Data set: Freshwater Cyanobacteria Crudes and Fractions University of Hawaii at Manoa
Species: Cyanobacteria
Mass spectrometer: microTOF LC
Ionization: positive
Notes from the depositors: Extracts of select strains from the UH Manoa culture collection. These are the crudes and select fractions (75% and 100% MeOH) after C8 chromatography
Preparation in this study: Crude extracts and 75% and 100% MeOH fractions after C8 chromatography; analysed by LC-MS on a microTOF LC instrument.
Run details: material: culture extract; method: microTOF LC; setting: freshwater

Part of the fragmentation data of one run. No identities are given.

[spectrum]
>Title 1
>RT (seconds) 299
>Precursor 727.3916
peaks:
177.0921;3
207.0980;2
253.1470;4
283.1609;2
293.1547;2
337.1653;11
364.9479;2
369.1897;7
374.1630;2
381.1906;3
382.1968;2
383.2009;3
413.2125;7
420.3217;2
433.3116;2
448.1793;2
454.7619;2
510.3306;2
569.2980;3
590.2826;3
622.3142;4
623.3157;3
663.3491;2
673.6288;2
695.3641;7
696.3590;3
720.8192;2
727.3912;100

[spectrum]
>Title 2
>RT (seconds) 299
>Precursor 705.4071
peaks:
177.0925;37
178.0951;4
207.1041;31
253.1469;6
283.1552;100
284.1579;21
359.2074;13

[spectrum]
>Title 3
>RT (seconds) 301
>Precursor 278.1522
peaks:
180.8944;22
198.9399;15
207.9061;17
212.0257;15
213.0107;13
216.9399;20
217.0676;13
219.0692;17
219.9415;16
221.1438;18
228.9082;14
233.0838;19
234.9569;100
236.9733;14
237.1009;20
239.1133;12
242.9572;19
245.1281;13
248.1454;17
250.8701;14
253.2180;13
255.1101;14
256.0662;14
257.0975;13
258.9560;23
261.1610;14
271.1250;48
276.1953;14

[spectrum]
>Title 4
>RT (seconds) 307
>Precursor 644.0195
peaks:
197.0764;10
236.0909;10
279.0525;11
295.1664;10
300.0379;10
352.1059;11
363.2208;11
390.0747;10
401.8509;13
403.2910;14
409.3301;10
417.9646;10
430.2386;14
431.8134;15
432.1447;11
459.8155;10
469.8795;11
483.1823;14
488.4371;11
490.9621;11
514.9058;12
525.7531;11
535.2672;11
553.0063;10
582.7780;11
584.8727;13
640.0099;10
644.0206;100

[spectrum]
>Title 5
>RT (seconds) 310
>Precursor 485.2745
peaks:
169.0077;5
236.9144;6
242.1035;6
280.9405;6
282.0571;6
291.8355;7
292.9037;6
293.8645;7
329.8499;7
330.3015;6
345.8540;6
353.8014;6
356.8706;7
371.1553;5
372.1991;6
374.8325;7
386.8889;6
414.6739;6
418.7990;6
423.2242;8
424.2390;10
428.8541;11
429.8684;8
431.1646;8
446.8625;7
455.2623;15
462.1185;6
485.2715;100

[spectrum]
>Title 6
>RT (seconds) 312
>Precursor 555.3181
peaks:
197.0406;3
211.0337;2
251.0317;2
272.0581;3
283.0560;2
286.1347;3
293.1437;2
324.1210;2
333.9377;4
347.0287;2
349.3601;3
353.2191;2
365.4352;2
393.2714;3
394.2738;3
401.3730;2
402.8943;2
417.8212;3
420.4574;2
425.3339;2
448.8543;2
452.9421;2
465.0969;3
488.9303;2
511.2897;28
512.3062;3
543.9742;2
555.3210;100

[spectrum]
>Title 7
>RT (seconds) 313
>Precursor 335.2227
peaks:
212.9177;25
213.8955;33
226.9257;26
243.8722;39
245.8772;50
246.2172;25
252.8732;24
252.9645;24
254.8741;24
255.8826;24
256.8931;30
257.8749;28
271.1861;25
276.9152;100
281.9029;25
284.8969;41
286.9098;34
290.8980;60
293.1301;26
294.9268;46
295.9115;41
299.9054;26
306.0858;40
312.9154;65
314.0779;35
315.0276;26
328.8549;25
333.2042;36

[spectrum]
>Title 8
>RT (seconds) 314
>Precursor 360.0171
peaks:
167.9321;18
189.0521;17
204.0727;18
209.0576;32
227.0622;100
228.0716;20
236.1007;29
240.9246;21
241.8655;24
245.0742;75
245.8793;17
248.1816;23
248.9454;19
262.9359;19
268.9076;19
275.0457;18
277.8717;17
292.9800;49
293.0664;17
293.8755;31
298.9082;27
299.9054;18
301.3644;23
310.9283;18
312.0815;21
336.6808;21
337.2307;22
343.2010;25

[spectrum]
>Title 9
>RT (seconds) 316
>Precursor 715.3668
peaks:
255.0879;20
257.1077;24
288.1772;22
336.0494;17
351.0540;21
358.1844;22
387.2346;19
399.2559;18
416.1811;19
418.9034;24
445.1392;59
455.7412;23
463.1653;28
475.2284;19
482.2182;18
507.2823;18
509.3231;20
519.5595;20
520.2078;19
527.2744;19
594.9673;26
597.1306;20
620.7724;19
675.2843;20
685.3601;18
686.1614;22
713.3547;30
715.3696;100

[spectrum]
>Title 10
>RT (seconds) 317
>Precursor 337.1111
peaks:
210.0532;8
215.9046;8
225.8611;7
227.0698;7
228.9371;6
230.9864;8
234.8682;7
240.9147;6
241.1126;6
244.9086;7
247.1283;7
253.1166;7
256.8625;7
258.9158;13
261.1404;9
270.8503;9
277.9036;10
286.9017;6
294.9287;27
299.9193;10
305.9021;10
309.1895;8
311.9086;12
313.1996;7
322.0815;7
334.2080;9
335.2331;19
337.1094;100

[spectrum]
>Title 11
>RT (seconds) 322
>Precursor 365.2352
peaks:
181.1517;16
189.0434;16
204.1729;22
209.0935;16
222.9962;16
226.0048;19
232.0728;19
236.8654;18
245.0782;23
257.1033;16
262.8532;18
275.8882;17
278.9034;16
284.8431;25
287.1205;16
292.9146;21
294.3674;20
303.1819;17
325.1087;16
329.8846;16
331.3914;21
334.1823;19
337.1488;22
341.0813;16
341.1637;16
350.8749;16
358.7758;20
365.2355;100

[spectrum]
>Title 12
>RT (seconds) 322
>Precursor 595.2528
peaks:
204.9570;11
245.0526;14
246.9680;24
266.9722;14
275.0418;13
282.9807;19
285.0737;10
295.1920;12
300.9944;29
301.8404;11
304.1261;12
310.6754;12
326.0935;12
361.6795;10
361.8371;11
366.0326;14
375.0298;21
376.2869;11
386.1816;11
418.3165;14
419.8694;11
463.1605;12
530.1179;11
539.6416;13
540.3082;11
540.9158;12
592.8798;20
595.2520;100

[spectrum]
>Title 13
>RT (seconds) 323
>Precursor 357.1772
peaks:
191.0293;19
193.9567;24
203.0723;16
207.9061;16
209.0510;22
213.1224;22
215.0624;17
223.2057;30
226.8585;21
228.0699;35
232.1116;18
237.8966;23
245.0782;42
245.1481;22
251.9213;20
262.9306;22
271.1464;29
272.1317;29
282.8563;26
285.1552;29
296.9212;18
303.1376;19
307.1668;100
321.8755;21
323.1463;17
325.1760;96
326.1721;32
343.1870;42

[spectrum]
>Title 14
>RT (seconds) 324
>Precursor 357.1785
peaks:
126.9698;23
183.0362;19
217.0300;21
217.8948;18
222.0071;19
227.0535;43
245.0598;44
245.1374;19
256.9537;17
272.1226;51
283.0691;34
289.1315;54
301.0836;51
302.0900;22
303.2798;18
306.9653;26
307.1489;100
308.1503;23
312.6763;19
319.1342;20
323.0749;24
325.1595;93
327.1782;18
337.2043;18
343.1825;52
347.1442;27
351.9709;25
353.1710;18

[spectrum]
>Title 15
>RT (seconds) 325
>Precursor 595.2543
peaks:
182.9833;19
200.9965;16
222.9420;9
246.9484;34
264.9550;95
265.9563;12
266.9558;9
282.9638;100
283.9625;9
295.1728;42
296.1754;9
300.9688;61
313.1855;61
314.1898;20
331.1927;54
332.1924;23
356.9938;30
357.9899;9
369.2106;33
374.9981;40
387.2127;9
406.3869;9
437.1320;9
467.1668;13
535.1891;36
536.2024;9
559.1751;9
577.1945;24

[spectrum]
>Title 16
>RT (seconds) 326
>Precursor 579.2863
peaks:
230.9806;4
248.9845;12
341.0287;8
353.2423;100
354.2469;23
355.2468;5

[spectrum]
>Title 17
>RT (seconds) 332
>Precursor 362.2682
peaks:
164.9561;59
185.8956;46
194.9106;65
218.8577;48
224.8802;56
230.9202;100
236.8569;46
237.8881;54
244.8997;72
261.8934;67
266.8266;56
274.8575;56
282.8344;56
284.8427;72
285.8295;48
287.8413;52
290.8773;69
291.0622;63
291.8457;80
294.0495;46
295.1710;78
298.7684;65
302.8590;57
308.3750;81
316.3170;63
343.1654;57
348.0833;63
360.2347;56

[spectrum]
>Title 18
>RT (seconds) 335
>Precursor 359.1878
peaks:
187.9072;28
212.9282;24
213.0863;26
227.0611;26
236.0721;21
239.0885;23
243.0672;23
245.8978;35
251.9015;29
258.0391;22
262.9155;25
272.8790;21
275.8353;25
293.1577;21
294.1484;25
296.1854;21
299.9050;22
311.1581;21
311.8106;22
315.1872;100
318.7146;22
318.8740;26
331.2100;26
332.2148;25
342.1404;24
354.8128;21
356.8690;36
357.2623;26

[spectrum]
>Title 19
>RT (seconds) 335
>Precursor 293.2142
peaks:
94.9492;30
159.0084;15
167.0493;23
179.0558;15
201.0426;17
222.0643;19
223.1390;16
225.8898;21
227.0986;27
227.9062;21
235.1223;15
237.1107;14
241.1225;15
243.1498;17
246.1872;20
247.1082;20
253.0152;17
253.1139;24
253.9184;23
257.1180;36
259.1253;27
269.1430;17
270.1060;16
271.1188;19
272.1317;14
290.1826;18
291.1716;100
293.2130;45

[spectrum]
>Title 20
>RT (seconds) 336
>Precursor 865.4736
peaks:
264.9750;6
282.9860;7
595.2523;100
596.2542;24
597.2531;9
613.2630;12
614.2681;5

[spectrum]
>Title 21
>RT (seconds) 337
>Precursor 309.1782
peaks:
180.0552;3
236.1399;4
239.0976;4
273.1527;4
291.1687;81
292.1695;26
293.2176;13
309.1781;100

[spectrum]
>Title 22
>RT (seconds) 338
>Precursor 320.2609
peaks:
173.0676;11
183.0097;10
196.9332;19
201.0968;11
203.0632;14
207.0705;13
215.8952;15
224.1113;14
227.0986;13
229.9896;11
232.8600;13
232.9379;14
233.8533;16
237.1598;13
238.9794;13
239.0582;18
261.1404;10
270.0669;21
272.1317;13
275.1793;15
287.1501;14
290.9106;11
291.1671;98
292.1732;18
303.2263;11
309.1802;100
310.1783;29
320.2590;95

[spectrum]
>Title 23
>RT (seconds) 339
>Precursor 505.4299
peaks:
234.9073;37
252.9949;21
257.1174;20
271.9320;23
287.2473;22
313.2763;37
325.1662;32
332.3321;24
342.0120;23
343.1801;33
343.8653;28
344.1898;23
347.1760;100
347.6833;75
348.1815;26
368.8733;25
370.8105;22
370.8987;35
376.6827;22
378.8137;29
401.1815;25
403.3550;53
419.1888;22
426.0641;22
443.1732;35
463.6545;22
503.3153;33
505.4276;79

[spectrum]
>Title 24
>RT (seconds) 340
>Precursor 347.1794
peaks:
155.0385;12
217.0394;11
219.0534;16
227.0261;16
228.0680;15
233.0382;19
237.0639;11
266.1526;62
267.1597;12
275.1581;19
276.1530;13
293.0610;100
294.0620;33
295.1969;21
307.1672;48
309.1829;21
310.8416;13
311.0613;18
313.2062;15
325.1773;45
326.1754;19
331.2160;12
332.2159;14
336.3690;13
338.1755;14
338.6783;12
343.1812;40
347.1773;72

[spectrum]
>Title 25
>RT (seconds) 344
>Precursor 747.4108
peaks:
248.1314;9
266.1458;7
291.9553;6
330.1046;8
383.1061;6
478.3323;6
504.3667;36
505.3722;13
532.7155;6
561.2795;14
569.7557;6
577.5210;6
578.5321;7
584.2779;6
589.0271;6
602.3604;6
607.9429;7
648.6992;6
677.3671;5
693.2260;5
707.3282;6
709.3276;9
730.4032;5
738.3297;6
743.3293;7
744.3527;12
745.3375;6
747.4112;100

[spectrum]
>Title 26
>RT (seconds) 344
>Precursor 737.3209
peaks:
197.0943;17
200.0315;13
228.9564;13
255.0574;13
274.9044;13
282.9805;18
283.1565;22
285.0510;16
312.2054;13
313.2726;21
369.0389;15
424.7915;17
428.1916;18
428.6797;16
433.1939;14
449.8678;13
502.4411;18
511.2964;19
533.2339;14
542.0135;14
558.2654;14
577.2285;36
578.2571;24
592.8235;16
631.1870;17
644.0222;15
725.9112;17
737.3206;100

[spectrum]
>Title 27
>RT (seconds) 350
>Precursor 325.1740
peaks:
193.0965;21
200.0766;22
224.9137;21
236.8752;37
242.9374;19
248.9454;18
253.9184;17
254.0911;25
256.9340;23
257.0362;20
261.1507;24
265.1526;20
266.9201;20
269.1430;21
269.9279;20
271.1426;76
271.9215;18
278.2012;26
287.0637;26
289.1490;59
305.1881;22
307.1654;100
309.1941;17
313.2118;57
317.1923;18
320.1624;24
321.1326;27
325.1745;91

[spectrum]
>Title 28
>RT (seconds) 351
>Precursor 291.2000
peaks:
166.0375;54
172.0126;52
193.0700;27
197.0943;45
207.0614;43
208.1176;32
209.0566;64
214.0633;36
223.2152;36
227.0698;50
227.1370;43
234.8878;29
241.1324;45
242.8976;55
244.0415;57
244.9286;48
247.0281;50
250.8903;52
251.9213;45
253.1470;34
254.9149;32
259.1356;23
259.2074;54
260.9241;27
271.1398;43
272.1317;38
285.1444;54
289.1563;100

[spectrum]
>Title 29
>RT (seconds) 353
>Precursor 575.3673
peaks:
291.1954;14
307.1635;48
308.1664;5
325.1750;57
326.1776;7
327.1967;5
335.1969;4
343.1846;100
344.1900;20
346.2098;8
437.1016;5
441.2569;5
575.3648;57

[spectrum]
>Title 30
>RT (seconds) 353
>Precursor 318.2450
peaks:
202.9996;19
216.9080;22
218.0831;14
225.2197;15
230.9380;11
232.9379;15
234.9366;14
239.0768;15
245.0982;11
247.9005;14
248.8448;13
253.0760;14
254.8945;12
254.9657;14
261.1404;19
261.8929;11
265.1526;14
268.9653;14
272.2304;22
273.0474;11
276.9693;12
285.1767;13
286.9089;15
289.6833;13
291.1499;17
300.2146;16
307.1619;26
318.2421;100

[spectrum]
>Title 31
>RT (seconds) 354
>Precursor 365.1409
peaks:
167.0081;12
187.1462;14
229.1494;13
230.0573;11
232.9087;14
245.0740;15
256.9713;13
261.0992;13
265.1733;13
266.8889;15
268.0774;11
275.1264;16
277.0860;12
279.8943;12
282.9099;16
283.2102;23
291.0846;11
307.1630;34
311.1813;13
323.1388;21
325.1763;12
335.2320;15
343.1919;19
344.1964;15
353.1952;16
354.6943;14
362.2399;14
365.1425;100

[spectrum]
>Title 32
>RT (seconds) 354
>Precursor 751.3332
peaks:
231.0582;12
282.9886;11
287.0880;5
300.9990;10
313.2262;10
329.0862;5
393.1654;5
439.2427;14
440.2401;7
447.2368;6
458.2213;5
481.2568;5
488.1931;5
513.0974;9
515.1228;5
521.3628;5
525.3145;15
526.3156;5
527.2664;27
528.2652;5
545.2720;21
557.5277;6
577.2488;26
577.5227;9
578.2448;13
585.5358;5
586.4926;5
751.3340;100

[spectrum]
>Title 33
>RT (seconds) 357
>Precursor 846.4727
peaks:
239.1075;10
261.1404;11
265.1111;10
353.7105;10
372.9433;9
435.2245;9
476.6608;9
521.1591;11
533.3798;30
561.1521;10
576.2714;9
583.2660;9
594.2679;9
617.0978;9
620.4638;12
621.4587;9
630.2264;9
631.6836;9
673.8605;13
681.4606;9
685.5604;10
688.0663;12
699.6860;9
705.9598;11
759.4019;11
765.3611;9
842.5181;10
846.4805;100

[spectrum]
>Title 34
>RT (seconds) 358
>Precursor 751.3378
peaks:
231.0520;10
249.0738;5
264.9855;6
282.9810;6
285.1325;4
313.2841;5
339.0124;6
493.1339;7
505.3556;5
511.1540;8
513.1100;5
521.3500;5
523.3676;100
524.3714;18
525.3574;7
577.2422;19
577.5237;7
595.2532;6
651.4114;6
749.3822;19
751.3374;55

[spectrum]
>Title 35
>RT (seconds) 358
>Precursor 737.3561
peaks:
183.0097;8
230.9477;5
239.0681;5
239.2455;6
246.9604;7
257.2523;7
264.9789;13
271.1187;7
273.1118;6
282.9839;10
313.2870;16
314.2813;6
323.0504;7
347.6702;5
384.2174;4
481.1100;15
491.3330;5
509.3494;100
510.3581;19
511.3446;8
577.2370;19
578.2440;13
579.5201;6
595.2439;8
643.2231;5
717.6907;5
735.3726;16
737.3582;71

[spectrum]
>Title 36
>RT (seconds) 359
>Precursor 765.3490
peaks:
227.0621;7
228.0699;2
245.0788;5
246.0803;2
246.9625;4
263.0859;3
264.9715;4
282.9853;11
283.0950;3
300.9968;5
301.1024;5
313.2743;4
314.2191;3
345.1313;2
439.2232;2
454.0877;3
509.1139;3
527.1140;6
539.3304;10
540.3386;3
577.2419;21
578.2494;7
579.2434;7
595.2537;9
596.2530;3
656.3035;2
763.3452;5
765.3525;100

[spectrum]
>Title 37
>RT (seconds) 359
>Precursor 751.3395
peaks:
211.0966;14
213.0498;6
230.9938;5
285.1330;10
313.2795;9
511.1534;5
522.3394;6
523.3685;100
524.3691;20
525.3476;10
577.2461;14
579.5237;4
595.2529;5
749.3885;15
751.3375;41

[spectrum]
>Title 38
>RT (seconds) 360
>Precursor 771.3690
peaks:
270.9948;8
282.9849;7
288.9936;4
289.1058;4
300.9855;4
301.2095;4
442.9719;5
481.3238;5
511.0967;7
538.7772;4
541.5388;4
545.4918;4
551.1491;4
562.4453;4
577.2484;5
577.5241;10
579.2520;4
583.2565;35
584.2589;9
626.2321;4
718.9891;4
752.4090;5
765.3549;5
766.3480;7
767.3533;6
768.3441;7
769.3544;21
771.3662;100

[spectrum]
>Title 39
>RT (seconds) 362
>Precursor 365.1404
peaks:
187.9144;7
225.0093;6
238.0244;5
245.0683;5
246.9579;7
254.2233;7
255.9744;5
256.9034;6
259.2177;8
277.8611;8
279.8659;6
288.8918;7
289.1519;10
293.1547;6
293.9083;8
299.1222;5
305.8735;5
318.8748;7
324.3965;6
326.1671;5
329.8882;12
339.2120;5
342.2242;6
343.1801;5
350.2108;5
362.2434;6
363.2736;7
365.1375;100

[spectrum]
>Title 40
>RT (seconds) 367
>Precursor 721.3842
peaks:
259.1356;20
313.2763;37
337.2015;18
359.0477;26
386.2318;20
405.2007;19
413.7657;21
419.8303;20
438.1665;18
444.7850;21
467.9932;23
493.3478;18
495.3727;100
496.3674;70
506.5504;16
549.7432;17
577.2665;18
579.2634;19
580.2807;22
587.7282;20
589.9712;26
625.6580;18
638.7043;19
657.5942;21
659.3965;30
677.4370;23
716.4957;18
719.7756;19

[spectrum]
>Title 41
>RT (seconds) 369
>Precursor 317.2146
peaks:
175.0102;18
200.9070;18
213.9141;20
226.0240;18
229.0722;15
233.8728;18
234.1458;18
234.9268;12
235.1321;26
241.1127;15
248.9454;20
254.1419;12
255.1185;13
258.1207;18
261.0683;15
266.1916;14
268.8816;14
269.8860;20
271.9740;19
273.1471;19
275.1476;12
276.9268;18
277.2239;22
282.0314;19
304.8826;29
308.9027;25
315.1747;17
317.2176;100

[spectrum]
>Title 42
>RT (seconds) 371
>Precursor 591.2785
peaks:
194.0544;7
202.0924;8
241.0236;9
277.0966;9
289.0435;11
291.1669;8
305.1832;9
320.2080;11
323.1234;7
338.9185;9
341.1177;8
351.9265;9
370.2032;10
380.9009;8
392.1675;7
440.0734;10
481.0968;9
481.2646;9
509.1217;9
519.4724;7
523.2859;9
537.4522;8
556.3543;9
567.2024;12
585.1657;8
588.7889;13
589.3013;8
591.2769;100

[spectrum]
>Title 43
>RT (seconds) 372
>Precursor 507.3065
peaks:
159.0084;4
227.1274;3
281.9029;3
283.7468;5
291.1669;4
291.8900;4
338.0155;4
348.1577;4
352.3332;4
371.2219;9
375.1996;3
380.8512;4
383.8552;4
392.7990;3
397.2100;4
401.1628;4
410.8372;4
411.1506;3
415.1803;5
415.7780;5
419.1973;3
435.1805;3
449.1559;4
461.2205;3
469.7690;4
504.7993;5
505.3001;4
507.3095;100

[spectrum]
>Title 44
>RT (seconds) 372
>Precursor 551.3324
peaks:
170.9941;5
292.9255;5
293.0565;5
304.0817;8
311.0674;5
325.1777;12
337.2073;10
345.0484;5
381.7225;6
398.1613;7
408.0672;6
411.6678;6
413.1436;7
417.0919;5
420.1569;12
446.2920;6
463.2841;5
465.2069;9
473.4097;5
491.9373;7
492.5946;6
493.2777;9
533.2487;5
544.6436;6
548.3719;8
548.6659;7
549.3420;14
551.3341;100

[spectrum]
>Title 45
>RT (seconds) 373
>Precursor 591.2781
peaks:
271.9740;5
275.1581;5
282.9849;5
293.2126;15
305.8851;5
319.2014;12
337.2101;17
338.2031;6
345.0010;5
356.1966;6
369.1981;5
410.0914;5
411.1765;5
427.7929;5
449.8948;6
452.8472;6
469.2441;5
492.0504;6
511.1086;5
519.3126;5
528.6512;5
531.2949;5
588.2952;7
588.8724;7
589.0328;5
589.3141;14
589.7770;6
591.2785;100

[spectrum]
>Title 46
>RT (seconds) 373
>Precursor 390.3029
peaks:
203.0632;4
217.1616;4
232.8698;5
244.8887;4
256.9136;4
258.8996;3
270.8503;3
279.0205;4
292.8383;5
295.3307;4
295.8458;4
298.0867;4
300.9993;5
304.1818;4
305.8740;4
314.9484;5
322.1330;5
323.0924;4
328.7047;5
329.3365;4
334.9519;5
335.1660;6
338.0155;4
341.1464;5
343.2173;5
344.2342;5
387.8370;4
390.3043;100

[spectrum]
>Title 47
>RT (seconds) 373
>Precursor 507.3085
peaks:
210.0809;5
229.1425;4
233.0862;4
266.1604;4
268.1713;4
337.2063;7
339.2237;4
343.1866;6
379.1612;5
393.7471;5
396.7379;5
422.1584;4
423.2391;5
425.2682;5
434.1929;4
439.1679;8
448.7328;5
450.3682;4
457.1898;4
458.1940;5
467.1708;18
468.1713;4
483.3365;4
485.5252;4
495.1661;4
504.2977;9
505.3130;6
507.3107;100

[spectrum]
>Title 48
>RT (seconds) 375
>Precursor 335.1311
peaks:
154.0480;8
171.0358;6
190.0526;6
201.0516;8
209.0474;8
215.0905;6
220.9353;6
225.9952;9
238.1523;7
245.1381;9
251.1529;7
253.0862;7
257.1180;7
266.1604;7
268.8817;7
293.8318;7
295.1743;6
299.1663;7
303.1043;7
308.9027;6
310.8328;6
314.8353;7
315.3105;7
318.2263;9
319.1978;50
320.2080;8
332.2159;6
335.1312;100

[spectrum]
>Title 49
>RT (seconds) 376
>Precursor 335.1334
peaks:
154.9354;4
223.1009;4
229.0818;4
231.9369;5
233.8728;7
234.9073;5
236.8752;5
238.0048;4
246.8778;4
249.9119;5
252.1439;5
255.1388;4
255.8827;4
258.1309;4
258.9060;4
268.8712;4
277.9036;5
287.9176;4
289.2061;5
292.9037;6
294.2326;5
294.9145;11
295.1883;4
299.9054;5
300.8998;5
308.1749;5
319.1982;33
335.1288;100

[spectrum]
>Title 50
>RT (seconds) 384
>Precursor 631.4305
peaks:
226.0815;14
235.2200;17
257.1487;15
291.2297;15
310.0129;19
319.2240;22
335.1880;39
341.0695;14
353.2091;76
354.2132;20
371.2130;68
392.9885;15
393.1401;14
402.2292;15
405.2570;13
426.8290;17
429.6801;15
449.0704;14
473.7427;15
489.7059;14
491.1176;13
493.8195;13
495.2938;16
603.0333;15
627.6367;17
629.2869;15
629.4156;15
631.4274;100

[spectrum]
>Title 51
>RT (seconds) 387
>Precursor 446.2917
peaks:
244.9086;7
249.9824;5
254.2436;5
256.1274;8
259.9674;6
273.0685;6
281.0153;6
285.1337;7
288.2313;5
301.2206;5
301.3755;5
306.0190;8
308.8683;5
324.2129;6
327.1809;5
331.0666;8
356.7021;8
364.1812;6
371.2232;5
380.2667;7
382.0215;6
402.7535;5
403.1924;5
431.3367;5
443.8041;5
443.9116;6
444.2929;8
446.2898;100
